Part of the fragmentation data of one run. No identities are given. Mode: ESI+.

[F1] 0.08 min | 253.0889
1) x:59.0612; rel:100
2) x:108.9268; rel:26
3) x:116.9681; rel:45
4) x:132.9630; rel:7
5) x:168.9837; rel:17
6) x:195.0359; rel:41

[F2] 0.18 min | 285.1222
1) x:57.0707; rel:25
2) x:57.9441; rel:10
3) x:71.0864; rel:13
4) x:72.0257; rel:10
5) x:92.0229; rel:13
6) x:102.0916; rel:12
7) x:116.9683; rel:100
8) x:154.9464; rel:11
9) x:167.0297; rel:11
10) x:191.8124; rel:12
11) x:193.0029; rel:20

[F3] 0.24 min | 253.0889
1) x:59.0612; rel:100
2) x:108.9268; rel:28
3) x:116.9681; rel:52
4) x:132.9628; rel:9
5) x:150.9555; rel:5
6) x:168.9837; rel:16
7) x:195.0360; rel:39

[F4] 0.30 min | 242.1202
1) x:92.0202; rel:5
2) x:98.9757; rel:15
3) x:106.0655; rel:31
4) x:116.9860; rel:3
5) x:127.9524; rel:2
6) x:163.1297; rel:2
7) x:163.1901; rel:2
8) x:196.0780; rel:3
9) x:242.1202; rel:100

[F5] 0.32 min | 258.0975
1) x:106.0653; rel:14
2) x:217.0176; rel:100
3) x:217.0381; rel:4
4) x:258.0967; rel:65

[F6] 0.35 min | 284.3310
1) x:57.0708; rel:6
2) x:69.9969; rel:4
3) x:80.9483; rel:7
4) x:116.9682; rel:24
5) x:118.0969; rel:5
6) x:150.9556; rel:10
7) x:164.1596; rel:4
8) x:193.0020; rel:6
9) x:284.3313; rel:100

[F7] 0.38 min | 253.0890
1) x:59.0612; rel:100
2) x:108.9267; rel:28
3) x:116.9681; rel:46
4) x:132.9628; rel:12
5) x:168.9839; rel:18
6) x:195.0359; rel:46

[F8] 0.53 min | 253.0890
1) x:59.0612; rel:100
2) x:92.0205; rel:6
3) x:108.9268; rel:23
4) x:116.9682; rel:46
5) x:126.9371; rel:5
6) x:132.9630; rel:6
7) x:168.9837; rel:14
8) x:195.0360; rel:36

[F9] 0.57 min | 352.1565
1) x:83.0609; rel:8
2) x:109.0453; rel:14
3) x:123.0241; rel:17
4) x:138.0713; rel:10
5) x:150.0716; rel:8
6) x:162.0712; rel:8
7) x:179.0979; rel:14
8) x:191.0978; rel:13
9) x:212.0871; rel:13
10) x:253.1129; rel:14
11) x:266.1070; rel:10
12) x:281.1320; rel:19
13) x:324.1502; rel:100
14) x:352.1562; rel:12

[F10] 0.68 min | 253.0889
1) x:59.0612; rel:100
2) x:108.9267; rel:22
3) x:116.9681; rel:46
4) x:132.9628; rel:7
5) x:168.9839; rel:15
6) x:193.0032; rel:4
7) x:195.0361; rel:36

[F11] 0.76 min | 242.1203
1) x:58.0660; rel:2
2) x:60.0467; rel:2
3) x:92.0233; rel:10
4) x:98.9757; rel:13
5) x:106.0656; rel:39
6) x:116.9860; rel:9
7) x:168.0477; rel:3
8) x:181.0257; rel:2
9) x:186.0591; rel:3
10) x:212.0472; rel:2
11) x:242.1199; rel:100

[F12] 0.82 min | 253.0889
1) x:59.0611; rel:100
2) x:108.9267; rel:24
3) x:116.9680; rel:43
4) x:126.9371; rel:5
5) x:132.9630; rel:5
6) x:168.9836; rel:17
7) x:195.0359; rel:39

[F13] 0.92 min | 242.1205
1) x:64.0616; rel:2
2) x:65.9666; rel:2
3) x:90.9774; rel:2
4) x:92.0213; rel:9
5) x:98.9757; rel:18
6) x:106.0655; rel:29
7) x:113.9948; rel:2
8) x:116.9859; rel:4
9) x:242.1203; rel:100

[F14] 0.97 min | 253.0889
1) x:59.0612; rel:100
2) x:108.9268; rel:28
3) x:116.9681; rel:52
4) x:126.9371; rel:5
5) x:132.9629; rel:10
6) x:168.9836; rel:20
7) x:195.0359; rel:48

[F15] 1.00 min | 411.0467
1) x:59.0610; rel:19
2) x:72.0104; rel:3
3) x:92.0220; rel:16
4) x:99.8818; rel:4
5) x:217.0179; rel:100
6) x:232.9015; rel:4
7) x:393.3179; rel:4

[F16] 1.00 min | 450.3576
1) x:53.9906; rel:5
2) x:57.9519; rel:6
3) x:59.0612; rel:55
4) x:60.0815; rel:100
5) x:135.8704; rel:8
6) x:149.0229; rel:42
7) x:241.0601; rel:8
8) x:290.7826; rel:7

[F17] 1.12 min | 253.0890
1) x:59.0612; rel:100
2) x:92.0230; rel:4
3) x:108.9267; rel:23
4) x:116.9681; rel:42
5) x:132.9630; rel:7
6) x:168.9838; rel:18
7) x:193.0027; rel:4
8) x:195.0359; rel:39

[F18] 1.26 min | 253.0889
1) x:59.0612; rel:100
2) x:108.9268; rel:23
3) x:116.9681; rel:45
4) x:132.9627; rel:7
5) x:150.9550; rel:4
6) x:168.9839; rel:15
7) x:195.0361; rel:41

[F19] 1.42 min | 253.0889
1) x:59.0611; rel:100
2) x:98.9843; rel:3
3) x:108.9268; rel:36
4) x:116.9680; rel:51
5) x:126.9370; rel:9
6) x:132.9627; rel:13
7) x:168.9835; rel:22
8) x:195.0357; rel:59

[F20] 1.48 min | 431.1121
1) x:90.9771; rel:5
2) x:116.9681; rel:100
3) x:134.9785; rel:4
4) x:195.0359; rel:74
5) x:226.9511; rel:4
6) x:237.0824; rel:78
7) x:237.1042; rel:4

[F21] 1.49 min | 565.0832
1) x:89.0601; rel:14
2) x:92.0213; rel:4
3) x:116.9681; rel:69
4) x:118.9836; rel:5
5) x:133.0856; rel:6
6) x:177.1128; rel:4
7) x:184.8554; rel:4
8) x:195.0359; rel:100
9) x:268.9484; rel:6
10) x:310.9963; rel:7
11) x:329.0055; rel:13
12) x:371.0540; rel:74
13) x:547.3314; rel:5

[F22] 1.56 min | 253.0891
1) x:59.0612; rel:100
2) x:104.1076; rel:12
3) x:108.9268; rel:19
4) x:110.0717; rel:3
5) x:116.9681; rel:55
6) x:132.9630; rel:6
7) x:150.9556; rel:6
8) x:168.9835; rel:15
9) x:195.0360; rel:44

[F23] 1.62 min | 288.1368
1) x:60.0816; rel:17
2) x:85.0289; rel:100
3) x:86.0322; rel:32
4) x:126.0247; rel:11
5) x:141.0482; rel:9
6) x:183.0414; rel:18
7) x:184.0906; rel:6
8) x:185.0378; rel:26
9) x:201.0930; rel:8
10) x:202.1010; rel:6
11) x:228.1317; rel:8
12) x:229.0020; rel:14
13) x:244.1107; rel:23
14) x:247.0130; rel:14

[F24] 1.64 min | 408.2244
1) x:126.1277; rel:100
2) x:127.1311; rel:14
3) x:408.2238; rel:11

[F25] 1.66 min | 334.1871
1) x:56.0503; rel:48
2) x:59.0612; rel:32
3) x:152.1431; rel:4
4) x:241.0968; rel:3
5) x:255.1120; rel:4
6) x:276.1339; rel:100
7) x:277.1364; rel:6
8) x:283.1066; rel:4
9) x:301.1174; rel:3
10) x:334.1915; rel:12

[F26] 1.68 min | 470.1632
1) x:56.0503; rel:42
2) x:116.9681; rel:5
3) x:195.0361; rel:3
4) x:276.1339; rel:100
5) x:277.1370; rel:6
6) x:429.2025; rel:11

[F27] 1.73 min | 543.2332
1) x:136.0480; rel:30
2) x:194.1151; rel:4
3) x:268.1052; rel:100
4) x:269.1081; rel:5
5) x:276.0874; rel:10
6) x:283.0100; rel:5
7) x:298.1159; rel:44
8) x:429.2027; rel:81
9) x:430.2058; rel:32
10) x:431.2032; rel:4

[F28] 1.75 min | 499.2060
1) x:254.0895; rel:22
2) x:268.1053; rel:100
3) x:269.1071; rel:4

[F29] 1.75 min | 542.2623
1) x:89.0603; rel:4
2) x:136.0481; rel:26
3) x:268.1053; rel:44
4) x:276.0872; rel:9
5) x:298.1161; rel:18
6) x:429.2027; rel:100
7) x:430.2054; rel:10

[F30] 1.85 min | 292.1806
1) x:72.0451; rel:4
2) x:106.0654; rel:31
3) x:120.0809; rel:5
4) x:133.0761; rel:3
5) x:145.0884; rel:3
6) x:160.1119; rel:100
7) x:161.1155; rel:5
8) x:185.1073; rel:4
9) x:292.1791; rel:50

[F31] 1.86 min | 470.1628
1) x:56.0503; rel:45
2) x:59.0499; rel:3
3) x:89.0602; rel:4
4) x:116.9682; rel:6
5) x:135.1167; rel:6
6) x:152.1432; rel:15
7) x:189.1021; rel:26
8) x:190.1056; rel:6
9) x:195.0358; rel:4
10) x:276.1339; rel:100
11) x:277.1371; rel:6

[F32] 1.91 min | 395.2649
1) x:57.0698; rel:6
2) x:58.0649; rel:4
3) x:234.1232; rel:4
4) x:292.2012; rel:3
5) x:318.1806; rel:52
6) x:350.2067; rel:100
7) x:351.2098; rel:7
8) x:395.2654; rel:12

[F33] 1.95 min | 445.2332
1) x:59.0612; rel:100
2) x:60.0816; rel:19
3) x:105.0702; rel:13
4) x:121.0648; rel:4
5) x:387.1805; rel:3

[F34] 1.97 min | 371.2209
1) x:57.0706; rel:8
2) x:89.0601; rel:3
3) x:105.0701; rel:5
4) x:116.9681; rel:38
5) x:195.0360; rel:40
6) x:242.1048; rel:6
7) x:243.0891; rel:9
8) x:252.0900; rel:4
9) x:326.1625; rel:100
10) x:327.1657; rel:7
11) x:329.0068; rel:4
12) x:371.2193; rel:7

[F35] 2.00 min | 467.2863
1) x:57.0707; rel:49
2) x:58.0659; rel:6
3) x:59.0499; rel:4
4) x:89.0602; rel:10
5) x:102.0553; rel:4
6) x:181.0605; rel:4
7) x:250.1178; rel:6
8) x:282.1445; rel:100
9) x:348.1920; rel:8
10) x:366.2019; rel:82
11) x:367.2056; rel:7
12) x:374.2442; rel:10
13) x:450.2591; rel:85
14) x:451.2600; rel:10

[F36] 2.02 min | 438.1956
1) x:57.0701; rel:5
2) x:209.1284; rel:4
3) x:210.1314; rel:3
4) x:293.2097; rel:3
5) x:294.1867; rel:4
6) x:302.1859; rel:4
7) x:303.1890; rel:8
8) x:376.2592; rel:15
9) x:377.2619; rel:100
10) x:378.2648; rel:24
11) x:438.1943; rel:4

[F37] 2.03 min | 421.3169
1) x:57.0707; rel:4
2) x:209.1283; rel:4
3) x:292.2019; rel:5
4) x:293.1849; rel:5
5) x:302.1860; rel:8
6) x:376.2592; rel:100
7) x:377.2621; rel:12
8) x:421.3168; rel:19

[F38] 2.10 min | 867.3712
1) x:89.0602; rel:10
2) x:133.0859; rel:3
3) x:437.1941; rel:6
4) x:453.1670; rel:100
5) x:454.1709; rel:10

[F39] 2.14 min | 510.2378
1) x:83.0483; rel:14
2) x:89.0587; rel:7
3) x:117.0085; rel:16
4) x:147.0204; rel:6
5) x:175.0152; rel:23
6) x:181.0255; rel:8
7) x:331.1300; rel:49
8) x:377.0903; rel:17
9) x:387.1925; rel:23
10) x:409.1160; rel:8
11) x:433.1534; rel:39
12) x:465.1797; rel:100
13) x:466.1819; rel:7
14) x:510.2379; rel:24

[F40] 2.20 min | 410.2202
1) x:57.0707; rel:17
2) x:59.0500; rel:3
3) x:159.0319; rel:1
4) x:217.0177; rel:35
5) x:242.1049; rel:3
6) x:243.0889; rel:5
7) x:252.0887; rel:2
8) x:273.1597; rel:2
9) x:326.1630; rel:10
10) x:327.1440; rel:3
11) x:336.1464; rel:9
12) x:392.2819; rel:2
13) x:410.2205; rel:100

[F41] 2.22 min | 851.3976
1) x:59.0499; rel:12
2) x:89.0602; rel:14
3) x:101.0965; rel:3
4) x:103.0757; rel:4
5) x:133.0860; rel:5
6) x:159.1377; rel:5
7) x:437.1931; rel:100
8) x:438.1968; rel:9

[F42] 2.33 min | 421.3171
1) x:57.0707; rel:4
2) x:209.1284; rel:4
3) x:292.2021; rel:6
4) x:293.1845; rel:6
5) x:302.1859; rel:10
6) x:376.2591; rel:100
7) x:377.2615; rel:11
8) x:421.3169; rel:17

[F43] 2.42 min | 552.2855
1) x:59.0611; rel:15
2) x:83.0496; rel:10
3) x:117.0100; rel:8
4) x:165.0308; rel:10
5) x:175.0151; rel:14
6) x:275.0670; rel:6
7) x:331.1300; rel:34
8) x:377.0904; rel:10
9) x:387.1922; rel:15
10) x:395.1013; rel:23
11) x:433.1531; rel:13
12) x:451.1638; rel:100
13) x:496.2220; rel:11
14) x:552.2834; rel:13

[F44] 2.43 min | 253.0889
1) x:59.0612; rel:100
2) x:92.0207; rel:9
3) x:95.0859; rel:6
4) x:108.9269; rel:28
5) x:116.9682; rel:54
6) x:132.9631; rel:11
7) x:150.9553; rel:3
8) x:168.9841; rel:16
9) x:195.0360; rel:42

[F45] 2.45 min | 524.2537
1) x:83.0497; rel:11
2) x:117.0101; rel:9
3) x:147.0203; rel:5
4) x:165.0309; rel:12
5) x:175.0152; rel:15
6) x:231.0780; rel:4
7) x:275.0674; rel:4
8) x:331.1299; rel:33
9) x:377.0906; rel:10
10) x:387.1927; rel:15
11) x:395.1012; rel:21
12) x:433.1534; rel:13
13) x:451.1639; rel:100
14) x:452.1674; rel:8

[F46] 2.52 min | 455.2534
1) x:59.0612; rel:100
2) x:60.0816; rel:9
3) x:119.0857; rel:9
4) x:155.0258; rel:14
5) x:184.0521; rel:4
6) x:212.0478; rel:3
7) x:413.2671; rel:12
8) x:414.2671; rel:4

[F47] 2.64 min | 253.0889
1) x:59.0611; rel:100
2) x:108.9269; rel:26
3) x:109.1015; rel:4
4) x:116.9682; rel:40
5) x:126.9370; rel:5
6) x:132.9628; rel:7
7) x:168.9836; rel:16
8) x:195.0359; rel:50

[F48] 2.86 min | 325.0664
1) x:127.0122; rel:8
2) x:154.0229; rel:35
3) x:155.0259; rel:9
4) x:157.0225; rel:32
5) x:184.0521; rel:12
6) x:185.0174; rel:27
7) x:186.0211; rel:5
8) x:186.0491; rel:91
9) x:187.0525; rel:15
10) x:212.0470; rel:13
11) x:214.0439; rel:100
12) x:215.0471; rel:18
13) x:282.2789; rel:6
14) x:325.0661; rel:21

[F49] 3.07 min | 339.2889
1) x:69.0706; rel:62
2) x:81.0704; rel:25
3) x:83.0862; rel:32
4) x:95.0859; rel:61
5) x:109.1014; rel:100
6) x:121.1011; rel:33
7) x:123.1170; rel:53
8) x:137.0959; rel:27
9) x:137.1322; rel:19
10) x:149.1322; rel:28
11) x:151.1478; rel:49
12) x:163.1483; rel:19
13) x:321.2790; rel:96
14) x:339.2878; rel:52

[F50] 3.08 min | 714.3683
1) x:59.0499; rel:5
2) x:86.0969; rel:15
3) x:89.0602; rel:5
4) x:124.9999; rel:7
5) x:184.0731; rel:100
6) x:520.3398; rel:22
7) x:521.3427; rel:3

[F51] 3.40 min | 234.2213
1) x:77.0880; rel:1
2) x:90.9771; rel:1
3) x:92.0208; rel:2
4) x:108.9266; rel:3
5) x:114.9529; rel:1
6) x:121.0884; rel:7
7) x:128.9680; rel:1
8) x:130.9832; rel:1
9) x:132.9625; rel:1
10) x:135.0810; rel:1
11) x:156.9993; rel:8
12) x:193.0202; rel:10
13) x:220.1246; rel:15
14) x:234.2213; rel:100

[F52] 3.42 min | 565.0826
1) x:89.0601; rel:13
2) x:116.9680; rel:64
3) x:118.9837; rel:5
4) x:133.0857; rel:6
5) x:159.0146; rel:3
6) x:184.8560; rel:3
7) x:195.0359; rel:100
8) x:196.0392; rel:4
9) x:268.9490; rel:8
10) x:310.9967; rel:4
11) x:329.0064; rel:8
12) x:371.0538; rel:70
13) x:547.3303; rel:4

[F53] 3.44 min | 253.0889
1) x:59.0612; rel:100
2) x:108.9267; rel:26
3) x:116.9681; rel:43
4) x:126.9371; rel:4
5) x:132.9630; rel:6
6) x:168.9838; rel:14
7) x:195.0359; rel:45

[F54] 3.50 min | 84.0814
1) x:53.0030; rel:100
2) x:54.0108; rel:7
3) x:55.0551; rel:72
4) x:56.0583; rel:8
5) x:67.9900; rel:10
6) x:84.0814; rel:80

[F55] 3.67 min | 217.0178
1) x:56.0502; rel:15
2) x:86.0967; rel:8
3) x:92.0225; rel:10
4) x:96.0683; rel:7
5) x:98.0968; rel:11
6) x:111.0444; rel:6
7) x:128.1068; rel:11
8) x:130.0323; rel:14
9) x:141.0654; rel:9
10) x:147.8136; rel:6
11) x:170.1169; rel:8
12) x:217.0176; rel:100

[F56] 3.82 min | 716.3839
1) x:86.0969; rel:14
2) x:125.0000; rel:7
3) x:184.0731; rel:100
4) x:522.3546; rel:24

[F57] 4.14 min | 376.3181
1) x:57.0707; rel:2
2) x:69.0704; rel:1
3) x:70.0658; rel:1
4) x:92.0209; rel:1
5) x:93.0701; rel:1
6) x:95.0863; rel:1
7) x:105.0696; rel:1
8) x:116.0707; rel:1
9) x:209.1268; rel:1
10) x:258.8917; rel:1
11) x:266.8479; rel:1
12) x:356.9140; rel:1
13) x:358.2504; rel:1
14) x:376.3179; rel:100

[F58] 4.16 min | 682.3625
1) x:57.0708; rel:11
2) x:83.0497; rel:15
3) x:92.0232; rel:9
4) x:147.1163; rel:13
5) x:239.0469; rel:8
6) x:337.0233; rel:43
7) x:393.0861; rel:23
8) x:469.1176; rel:9
9) x:525.1823; rel:29
10) x:581.2430; rel:65
11) x:582.2471; rel:7
12) x:637.3044; rel:91
13) x:638.3085; rel:18
14) x:682.3622; rel:100

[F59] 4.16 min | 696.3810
1) x:57.0707; rel:6
2) x:59.0611; rel:100
3) x:60.0815; rel:81
4) x:83.0496; rel:7
5) x:147.1166; rel:7
6) x:239.0458; rel:3
7) x:337.0229; rel:17
8) x:393.0850; rel:8
9) x:469.1162; rel:3
10) x:525.1799; rel:12
11) x:581.2419; rel:23
12) x:637.3046; rel:38
13) x:696.3762; rel:6

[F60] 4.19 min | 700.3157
1) x:337.0240; rel:4
2) x:338.0266; rel:3
3) x:527.1859; rel:4
4) x:582.2448; rel:4
5) x:583.2486; rel:7
6) x:639.3116; rel:13
7) x:640.3146; rel:3
8) x:659.2865; rel:100
9) x:660.2896; rel:11

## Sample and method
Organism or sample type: Homo sapiens
Mass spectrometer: Q-Exactive MS
Study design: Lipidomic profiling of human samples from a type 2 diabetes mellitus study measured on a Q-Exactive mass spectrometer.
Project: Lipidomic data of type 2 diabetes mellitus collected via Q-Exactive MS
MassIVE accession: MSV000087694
